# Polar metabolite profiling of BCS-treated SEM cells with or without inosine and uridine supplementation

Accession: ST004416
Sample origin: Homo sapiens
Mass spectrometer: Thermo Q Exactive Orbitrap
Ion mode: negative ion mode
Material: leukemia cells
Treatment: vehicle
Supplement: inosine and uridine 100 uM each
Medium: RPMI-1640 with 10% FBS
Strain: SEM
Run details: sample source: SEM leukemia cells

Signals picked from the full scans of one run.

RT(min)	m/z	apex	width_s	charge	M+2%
5.46	306.961	6.5e5	10	-	-
5.46	233.977	6.0e5	14	-	-
5.48	257.869	1.4e6	12	-	-
5.48	258.088	1.4e6	8	-	-
5.54	164.019	4.4e5	8	-	-
5.56	106.997	1.2e6	8	-	-
5.56	283.987	3.9e5	12	-	-
5.58	394.883	7.4e5	22	-	-
5.58	112.014	6.3e5	15	-	-
5.58	365.037	4.7e5	14	-	-
5.58	422.997	3.1e5	12	-	-
5.60	395.994	1.2e6	25	-	-
5.60	584.976	1.1e6	9	-	-
5.60	71.014	1.1e6	17	-	-
5.60	118.016	4.3e5	7	-	-
5.60	169.997	2.9e5	9	-	-
5.62	394.764	1.3e6	10	-	-
5.62	94.981	6.0e5	28	-	-
5.62	191.040	4.3e5	25	-	-
5.64	378.970	5.4e5	40	-	-
5.66	208.987	8.3e5	21	-	-
5.66	393.037	4.7e5	20	-	-
5.68	152.986	1.1e6	13	-	-
5.70	83.014	1.4e6	25	-	-
5.70	373.022	1.1e6	25	-	-
5.70	410.046	6.5e5	12	-	-
5.70	425.003	4.5e5	12	-	-
5.70	348.029	4.3e5	9	-	-
5.70	428.932	3.9e5	19	-	-
5.70	472.942	2.6e5	17	-	-
5.72	87.009	1.0e6	29	-	-
5.72	427.940	7.4e5	29	-	-
5.72	127.005	5.8e5	19	-	-
5.72	364.052	5.5e5	15	-	-
5.72	407.028	4.3e5	25	-	-
5.73	154.016	1.3e6	74	-	-
5.73	408.047	8.0e5	29	-	-
5.73	306.967	6.8e5	16	-	-
5.73	122.026	3.1e5	21	-	-
5.75	226.997	1.2e6	37	-	-
5.75	276.016	5.2e5	19	-	-
5.75	605.002	4.2e5	23	-	-
5.75	245.015	3.4e5	20	-	-
5.75	399.959	3.2e5	20	-	-
5.77	228.994	4.6e5	9	-	-
5.79	758.969	1.6e6	44	-	-
5.79	760.968	4.0e5	24	-	-
5.79	219.015	3.4e5	14	-	-
5.79	108.004	3.0e5	14	-	-
5.79	137.106	2.8e5	29	-	-
5.79	148.035	2.7e5	9	-	-
5.81	289.037	1.1e6	19	-	-
5.81	293.176	2.9e5	12	-	-
5.81	612.991	2.7e5	6	-	-
5.81	210.983	1.9e5	7	-	-
5.83	122.087	7.8e5	25	-	-
5.83	363.996	5.5e5	42	-	-
5.83	396.174	2.7e5	13	-	-
5.83	395.755	2.3e5	10	-	-
5.85	116.073	9.7e5	28	-	-
5.85	759.972	5.7e5	40	-	-
5.85	307.003	4.5e5	15	-	-
5.87	257.995	7.2e5	14	-	-
5.87	379.978	5.0e5	35	-	-
5.87	153.990	4.3e5	15	-	-
5.87	198.015	2.7e5	13	-	-
5.87	835.909	2.4e5	24	-	-
5.89	172.023	3.4e5	7	-	-
5.89	306.840	1.5e5	8	-	-
5.89	232.993	1.4e5	9	-	-
5.91	395.045	3.7e5	17	-	-
5.91	828.896	3.4e5	22	-	-
5.91	641.945	2.0e5	15	-	-
5.93	152.986	7.7e5	16	-	-
5.93	735.175	3.0e5	8	-	-
5.93	90.028	1.9e5	18	-	-
5.93	322.980	1.9e5	71	-	-
5.93	90.327	1.9e5	14	-	-
5.95	395.941	6.8e5	16	-	-
5.95	120.071	5.9e5	22	-	-
5.95	75.009	4.2e5	17	-	-
5.95	836.904	2.2e5	16	-	-
5.97	139.024	2.6e5	20	-	-
5.97	417.950	2.4e5	18	-	-
5.97	596.977	2.4e5	9	-	-
5.97	277.943	2.1e5	9	-	-
5.97	115.041	1.2e5	19	-	-
6.00	115.061	3.0e5	21	-	-
6.00	122.026	2.8e5	51	-	-
6.00	171.140	1.4e5	8	-	-
6.02	834.904	6.0e5	35	-	-
6.02	815.923	3.4e5	21	-	-
6.02	121.031	2.5e5	102	-	-
6.02	106.997	2.5e5	10	-	-
6.02	143.109	1.9e5	39	-	-
6.02	214.986	1.8e5	59	-	-
6.02	90.327	1.5e5	5	-	-
6.02	148.995	1.3e5	19	-	-
6.02	284.268	1.1e5	14	-	-
6.02	818.595	1.1e5	20	-	-
